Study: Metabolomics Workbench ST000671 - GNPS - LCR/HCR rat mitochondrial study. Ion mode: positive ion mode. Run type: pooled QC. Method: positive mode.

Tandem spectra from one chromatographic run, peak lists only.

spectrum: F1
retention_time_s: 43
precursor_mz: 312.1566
Mz: [141.068, 169.065, 227.072, 277.208, 312.159]
rel: [34, 21, 41, 7, 100]

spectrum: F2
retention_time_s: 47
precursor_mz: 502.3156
Mz: [88.079, 88.113, 299.260, 317.270, 405.947, 405.962, 415.219, 485.356, 485.388, 502.317]
rel: [9, 19, 11, 7, 5, 3, 16, 7, 18, 100]

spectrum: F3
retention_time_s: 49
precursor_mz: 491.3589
Mz: [83.085, 296.939, 308.194, 392.260, 491.360]
rel: [4, 11, 11, 24, 100]

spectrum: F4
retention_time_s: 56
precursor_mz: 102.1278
Mz: [56.065, 58.066, 60.047, 60.083, 102.130]
rel: [2, 1, 42, 22, 100]

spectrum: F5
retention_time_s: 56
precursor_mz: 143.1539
Mz: [59.061, 59.065, 84.082, 101.105, 143.156]
rel: [4, 2, 10, 14, 100]

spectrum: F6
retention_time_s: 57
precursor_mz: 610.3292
Mz: [100.113, 511.232, 610.325]
rel: [3, 51, 100]

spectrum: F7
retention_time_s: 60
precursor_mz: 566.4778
Mz: [100.110, 104.110, 184.064, 403.158, 506.313]
rel: [8, 89, 23, 100, 75]

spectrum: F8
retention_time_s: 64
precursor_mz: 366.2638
Mz: [88.113, 279.093, 366.266]
rel: [100, 18, 51]

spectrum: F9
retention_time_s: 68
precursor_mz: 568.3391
Mz: [104.111, 184.074, 550.324, 568.341]
rel: [2, 13, 11, 100]

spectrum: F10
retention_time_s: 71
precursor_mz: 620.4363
Mz: [603.399, 603.424, 620.427]
rel: [11, 4, 100]

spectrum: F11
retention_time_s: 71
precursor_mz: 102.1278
Mz: [60.047, 60.063, 60.084, 102.129]
rel: [34, 6, 18, 100]

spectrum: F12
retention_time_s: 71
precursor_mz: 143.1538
Mz: [59.071, 84.082, 101.110, 143.155]
rel: [15, 13, 20, 100]

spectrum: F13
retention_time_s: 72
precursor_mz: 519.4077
Mz: [184.075, 501.393]
rel: [100, 28]

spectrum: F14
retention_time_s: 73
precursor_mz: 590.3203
Mz: [104.102, 531.221, 531.255, 590.320]
rel: [1, 5, 44, 100]

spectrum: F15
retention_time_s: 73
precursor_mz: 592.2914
Mz: [100.117, 562.311, 592.293]
rel: [2, 17, 100]

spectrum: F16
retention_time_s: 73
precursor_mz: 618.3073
Mz: [104.106, 319.193, 455.183, 558.282, 558.297, 559.161, 618.305]
rel: [1, 10, 9, 9, 2, 8, 100]

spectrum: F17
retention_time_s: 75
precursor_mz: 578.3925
Mz: [104.109, 124.996, 184.074, 502.334, 518.696, 520.340, 578.395]
rel: [2, 1, 13, 7, 4, 100, 20]

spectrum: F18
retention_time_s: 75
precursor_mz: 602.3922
Mz: [104.107, 184.067, 184.076, 526.336, 544.321, 544.344, 602.398]
rel: [3, 2, 5, 8, 16, 100, 18]

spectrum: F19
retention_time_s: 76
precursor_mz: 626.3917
Mz: [104.104, 184.078, 566.328, 568.333, 568.352]
rel: [12, 20, 13, 100, 50]

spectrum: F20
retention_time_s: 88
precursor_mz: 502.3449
Mz: [161.018, 253.155, 291.234, 313.281, 319.295, 443.272, 485.345, 502.348]
rel: [3, 1, 3, 1, 3, 13, 10, 100]

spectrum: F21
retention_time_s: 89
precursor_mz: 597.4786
Mz: [59.061, 104.112, 184.071, 285.016, 326.135, 478.316, 479.337, 496.341, 497.337, 498.345, 513.189, 515.817, 518.319, 535.291]
rel: [7, 14, 22, 5, 7, 8, 8, 100, 20, 35, 4, 8, 11, 74]

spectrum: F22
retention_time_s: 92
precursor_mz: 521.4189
Mz: [104.108, 184.073, 185.078, 391.361, 461.254, 462.251, 462.260, 503.361, 503.420]
rel: [22, 100, 22, 42, 23, 51, 23, 12, 48]

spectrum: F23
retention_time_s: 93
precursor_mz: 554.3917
Mz: [104.107, 184.074, 478.331, 496.340, 554.391]
rel: [3, 12, 7, 100, 20]

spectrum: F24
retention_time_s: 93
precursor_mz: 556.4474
Mz: [133.086, 184.070, 371.223, 371.234, 391.365, 485.396, 497.343, 498.345, 498.381, 503.400, 521.420, 526.310, 526.801, 539.429]
rel: [3, 16, 13, 4, 7, 6, 29, 97, 18, 28, 100, 54, 3, 56]

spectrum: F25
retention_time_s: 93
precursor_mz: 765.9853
Mz: [104.114, 459.258, 518.324, 519.320, 765.979]
rel: [2, 39, 100, 11, 27]

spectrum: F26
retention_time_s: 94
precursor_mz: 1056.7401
Mz: [459.247, 459.278, 518.319, 519.327, 534.299, 535.305, 1014.677, 1056.742]
rel: [12, 2, 100, 2, 9, 3, 6, 65]

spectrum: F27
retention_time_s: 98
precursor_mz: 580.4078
Mz: [104.107, 184.075, 281.164, 464.273, 497.342, 503.229, 504.343, 520.307, 522.354, 545.433, 563.340, 563.444, 580.407]
rel: [3, 15, 3, 2, 3, 1, 4, 2, 100, 1, 1, 1, 20]

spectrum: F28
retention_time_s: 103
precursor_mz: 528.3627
Mz: [131.006, 161.017, 184.075, 469.289, 528.364]
rel: [2, 2, 1, 25, 100]

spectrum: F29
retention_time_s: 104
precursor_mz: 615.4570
Mz: [556.175, 615.461]
rel: [3, 100]

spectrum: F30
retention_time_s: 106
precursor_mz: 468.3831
Mz: [133.086, 177.117, 283.166, 283.182, 451.365, 468.388]
rel: [8, 13, 5, 3, 20, 100]

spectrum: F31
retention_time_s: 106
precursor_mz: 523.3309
Mz: [86.099, 104.108, 105.113, 125.000, 184.072, 185.077, 258.112, 340.292, 504.344, 505.349, 521.704]
rel: [6, 20, 6, 10, 100, 25, 4, 9, 4, 68, 6]

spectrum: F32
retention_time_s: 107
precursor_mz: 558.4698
Mz: [225.187, 245.218, 245.238, 261.204, 263.242, 281.249, 299.261, 317.272, 417.309, 499.231, 523.429, 523.448, 541.404, 541.463]
rel: [24, 13, 11, 8, 24, 97, 18, 100, 13, 11, 23, 32, 11, 44]

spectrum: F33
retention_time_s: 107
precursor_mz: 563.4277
Mz: [104.106, 247.159, 339.253, 503.154, 503.190, 504.256, 545.407, 563.430]
rel: [1, 1, 19, 1, 2, 3, 2, 100]

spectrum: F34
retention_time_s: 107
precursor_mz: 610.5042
Mz: [104.110, 184.076, 279.232, 389.339, 435.352, 447.240, 522.342, 523.360, 539.424, 550.344, 557.463, 575.461, 593.474, 610.509]
rel: [9, 15, 19, 11, 17, 20, 18, 57, 7, 15, 53, 100, 81, 61]

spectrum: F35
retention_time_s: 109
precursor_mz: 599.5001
Mz: [319.195, 599.507]
rel: [100, 20]

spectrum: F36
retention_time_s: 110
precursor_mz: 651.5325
Mz: [59.061, 184.070, 349.198, 531.111, 615.450, 651.533]
rel: [3, 1, 3, 5, 3, 100]

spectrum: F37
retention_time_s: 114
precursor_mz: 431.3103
Mz: [100.111, 378.912, 431.311]
rel: [2, 10, 100]

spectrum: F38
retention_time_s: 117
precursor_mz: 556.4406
Mz: [89.060, 371.223, 539.421, 556.444]
rel: [3, 13, 21, 100]

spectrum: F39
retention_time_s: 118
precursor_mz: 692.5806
Mz: [100.114, 184.066, 527.200, 532.352, 630.303, 630.318, 632.332, 632.416, 692.574]
rel: [4, 4, 19, 3, 11, 4, 12, 30, 100]

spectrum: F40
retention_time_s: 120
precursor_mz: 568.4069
Mz: [104.108, 124.999, 184.073, 492.331, 492.353, 510.357, 568.406]
rel: [2, 1, 14, 2, 4, 100, 17]

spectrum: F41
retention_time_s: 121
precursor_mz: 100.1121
Mz: [53.043, 55.058, 83.089, 100.115]
rel: [2, 89, 100, 88]

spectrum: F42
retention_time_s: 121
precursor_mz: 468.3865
Mz: [89.061, 283.171, 283.184, 327.285, 433.380, 451.334, 451.363]
rel: [10, 37, 100, 61, 42, 11, 72]

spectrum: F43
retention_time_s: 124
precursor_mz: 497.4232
Mz: [86.104, 104.106, 184.071, 184.078, 185.079, 283.177, 377.195, 461.392, 479.313, 497.424]
rel: [10, 16, 61, 49, 14, 9, 100, 33, 64, 77]

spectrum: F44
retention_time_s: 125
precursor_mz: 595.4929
Mz: [184.074, 405.381, 447.356, 453.176, 453.194, 508.369, 535.186, 535.296, 559.454, 559.477, 560.478, 577.480, 578.495, 595.493]
rel: [17, 10, 6, 12, 8, 7, 100, 14, 5, 5, 5, 30, 14, 65]

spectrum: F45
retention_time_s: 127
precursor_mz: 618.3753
Mz: [536.189, 618.382]
rel: [8, 100]

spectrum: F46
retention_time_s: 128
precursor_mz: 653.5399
Mz: [59.065, 104.113, 593.358, 593.457, 653.546]
rel: [6, 2, 9, 6, 100]

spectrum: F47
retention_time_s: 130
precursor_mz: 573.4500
Mz: [317.192, 453.182, 513.222, 513.242, 513.320, 541.388]
rel: [1, 100, 4, 10, 19, 4]

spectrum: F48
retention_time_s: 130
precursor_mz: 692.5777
Mz: [100.114, 184.069, 184.088, 413.270, 546.337, 631.423, 632.429, 632.444, 633.411, 634.417, 647.353, 692.574]
rel: [9, 7, 2, 8, 13, 3, 52, 17, 11, 10, 17, 100]

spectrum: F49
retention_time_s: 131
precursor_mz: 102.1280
Mz: [60.047, 60.070, 60.084, 60.089, 102.131]
rel: [36, 3, 6, 4, 100]

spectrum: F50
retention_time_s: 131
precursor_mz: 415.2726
Mz: [295.193, 355.211, 355.254, 415.268]
rel: [100, 25, 12, 5]

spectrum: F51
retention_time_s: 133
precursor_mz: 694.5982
Mz: [100.113, 573.429, 574.414, 574.448, 579.528, 579.554, 633.435, 634.382, 634.432, 634.468, 694.598]
rel: [5, 5, 48, 7, 39, 11, 8, 18, 54, 11, 100]

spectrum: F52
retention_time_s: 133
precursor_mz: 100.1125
Mz: [53.044, 55.059, 83.088, 100.115]
rel: [1, 93, 72, 100]

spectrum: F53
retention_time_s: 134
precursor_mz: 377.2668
Mz: [196.913, 256.963, 317.179, 377.266]
rel: [5, 35, 12, 100]

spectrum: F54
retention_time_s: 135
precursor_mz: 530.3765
Mz: [86.098, 104.109, 341.302, 471.296, 530.383]
rel: [2, 7, 12, 34, 100]

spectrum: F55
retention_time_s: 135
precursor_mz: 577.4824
Mz: [121.098, 321.206, 457.178, 559.459, 559.480, 577.479]
rel: [6, 18, 3, 9, 25, 100]

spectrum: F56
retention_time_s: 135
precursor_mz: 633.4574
Mz: [573.419, 573.450, 633.451]
rel: [30, 3, 100]

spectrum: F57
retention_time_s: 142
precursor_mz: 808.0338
Mz: [104.104, 487.276, 546.352, 547.360, 808.032]
rel: [1, 14, 100, 18, 22]

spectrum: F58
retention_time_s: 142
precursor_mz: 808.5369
Mz: [104.105, 487.284, 546.325, 546.353, 808.548]
rel: [4, 25, 9, 100, 29]

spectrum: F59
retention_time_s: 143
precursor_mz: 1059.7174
Mz: [104.106, 184.071, 198.091, 386.066, 524.371, 525.369, 546.348, 546.370, 1047.713, 1047.750, 1048.708, 1049.667, 1049.754, 1059.719]
rel: [1, 1, 1, 1, 10, 3, 2, 1, 2, 4, 7, 6, 1, 100]

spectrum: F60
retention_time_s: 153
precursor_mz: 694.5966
Mz: [100.110, 100.121, 577.476, 579.535, 634.331, 634.416, 634.441, 677.383, 677.411, 694.601]
rel: [2, 3, 5, 27, 5, 2, 12, 1, 3, 100]

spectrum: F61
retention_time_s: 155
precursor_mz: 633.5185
Mz: [59.064, 337.197, 353.202, 355.216, 513.338, 598.437, 616.202, 631.500, 633.521]
rel: [6, 2, 1, 7, 2, 3, 2, 2, 100]

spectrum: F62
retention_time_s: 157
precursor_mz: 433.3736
Mz: [360.287, 433.378]
rel: [11, 100]

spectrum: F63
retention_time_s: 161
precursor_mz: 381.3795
Mz: [100.113, 103.130, 127.093, 154.930, 172.939, 214.991, 216.982, 233.004, 260.953, 261.028, 298.183, 321.209, 321.231, 381.381]
rel: [100, 9, 10, 8, 48, 22, 13, 13, 93, 14, 15, 27, 11, 62]

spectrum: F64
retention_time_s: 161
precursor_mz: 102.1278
Mz: [58.070, 60.046, 60.085, 102.129]
rel: [1, 29, 23, 100]

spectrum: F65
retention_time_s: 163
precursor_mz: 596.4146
Mz: [141.022, 403.356, 596.422]
rel: [5, 100, 66]

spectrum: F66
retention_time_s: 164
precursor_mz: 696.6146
Mz: [100.112, 100.120, 636.470, 696.608]
rel: [8, 2, 3, 100]

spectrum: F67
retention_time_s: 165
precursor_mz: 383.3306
Mz: [130.942, 172.980, 322.991, 339.004, 383.333]
rel: [11, 19, 100, 9, 58]

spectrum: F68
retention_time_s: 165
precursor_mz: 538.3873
Mz: [86.105, 104.107, 124.998, 184.071, 478.251, 520.370, 521.415, 538.384]
rel: [1, 3, 1, 16, 4, 11, 7, 100]

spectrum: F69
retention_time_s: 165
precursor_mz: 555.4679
Mz: [59.062, 555.476]
rel: [5, 100]

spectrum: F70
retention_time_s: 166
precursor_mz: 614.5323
Mz: [97.100, 149.131, 175.148, 225.189, 245.221, 263.234, 281.245, 299.256, 317.269, 533.488, 561.479, 579.499, 597.506, 614.529]
rel: [3, 7, 4, 4, 8, 20, 75, 33, 100, 3, 20, 30, 27, 58]

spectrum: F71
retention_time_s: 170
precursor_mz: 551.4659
Mz: [325.164, 491.254, 491.293, 533.453, 551.464]
rel: [6, 28, 7, 66, 100]

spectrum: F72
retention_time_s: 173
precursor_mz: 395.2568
Mz: [196.123, 229.936, 274.933, 334.967]
rel: [42, 30, 100, 18]

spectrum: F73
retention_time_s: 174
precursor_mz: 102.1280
Mz: [57.072, 60.048, 60.082, 74.100, 102.129]
rel: [1, 37, 32, 1, 100]

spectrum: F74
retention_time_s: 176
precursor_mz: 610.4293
Mz: [123.083, 151.075, 175.072, 194.068, 217.085, 247.102, 355.070, 417.376, 482.355, 482.387, 557.372, 557.399, 575.490, 610.431]
rel: [3, 16, 3, 2, 2, 1, 8, 52, 2, 2, 7, 3, 6, 100]

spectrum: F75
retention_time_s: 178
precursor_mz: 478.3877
Mz: [88.077, 88.113, 478.386]
rel: [3, 48, 100]

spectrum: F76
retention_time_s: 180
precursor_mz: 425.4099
Mz: [100.113, 244.909, 326.306, 338.199]
rel: [16, 100, 48, 59]

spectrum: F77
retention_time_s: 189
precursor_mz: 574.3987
Mz: [100.106, 100.117, 369.334, 557.471, 574.403]
rel: [11, 16, 21, 51, 100]

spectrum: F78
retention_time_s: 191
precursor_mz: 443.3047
Mz: [309.204, 309.228, 323.225, 383.230, 383.248]
rel: [26, 6, 100, 7, 41]

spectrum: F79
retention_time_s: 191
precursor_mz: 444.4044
Mz: [100.113, 323.220, 323.239, 324.226, 384.254, 427.385, 444.407]
rel: [39, 31, 12, 100, 20, 7, 21]

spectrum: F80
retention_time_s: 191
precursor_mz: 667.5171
Mz: [309.211, 323.225, 383.244, 607.496, 607.521, 667.519]
rel: [15, 24, 6, 23, 2, 100]

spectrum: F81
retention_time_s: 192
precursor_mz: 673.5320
Mz: [329.152, 329.245, 367.287, 389.267, 548.031, 613.500, 673.529]
rel: [5, 100, 19, 12, 9, 19, 98]

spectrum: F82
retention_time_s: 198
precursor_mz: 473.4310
Mz: [88.111, 413.251, 473.437]
rel: [4, 100, 41]

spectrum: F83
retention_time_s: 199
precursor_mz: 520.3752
Mz: [100.113, 520.370]
rel: [30, 100]

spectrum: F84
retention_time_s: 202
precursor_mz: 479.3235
Mz: [59.063, 88.113, 89.115, 89.119, 479.325]
rel: [7, 62, 7, 5, 100]

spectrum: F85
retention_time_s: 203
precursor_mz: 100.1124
Mz: [53.038, 55.058, 83.088, 100.115]
rel: [2, 91, 80, 100]

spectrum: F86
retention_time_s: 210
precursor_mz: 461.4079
Mz: [100.114, 123.113, 322.279, 388.320, 443.353, 461.409]
rel: [1, 5, 1, 13, 2, 100]

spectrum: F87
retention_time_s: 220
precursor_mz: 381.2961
Mz: [112.922, 154.936, 172.943, 200.970, 214.984, 214.993, 232.999, 258.968, 258.981, 260.913, 260.963, 320.968, 321.004]
rel: [14, 27, 100, 15, 8, 28, 12, 17, 25, 21, 58, 35, 42]

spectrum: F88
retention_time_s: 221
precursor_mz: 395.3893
Mz: [88.117, 121.097, 149.028, 150.030, 210.116, 237.225, 252.174, 274.944, 294.162, 335.206]
rel: [27, 64, 47, 12, 28, 45, 31, 81, 100, 27]

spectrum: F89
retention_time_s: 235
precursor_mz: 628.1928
Mz: [207.028, 223.066, 241.072, 267.000, 281.050, 355.070, 371.103, 429.092, 445.119, 593.155, 628.197]
rel: [7, 7, 2, 12, 11, 39, 77, 4, 19, 11, 100]

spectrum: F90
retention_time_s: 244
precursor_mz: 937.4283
Mz: [807.299, 885.365, 886.369, 886.405, 902.409, 907.315, 928.866, 937.436]
rel: [16, 100, 12, 7, 20, 2, 5, 8]

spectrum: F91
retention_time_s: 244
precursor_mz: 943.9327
Mz: [59.064, 689.256, 767.279, 767.303, 885.367, 886.363, 886.387, 887.379, 902.418, 903.402, 904.844, 905.340, 941.424, 943.933]
rel: [21, 8, 8, 11, 100, 24, 11, 9, 8, 9, 16, 31, 7, 18]
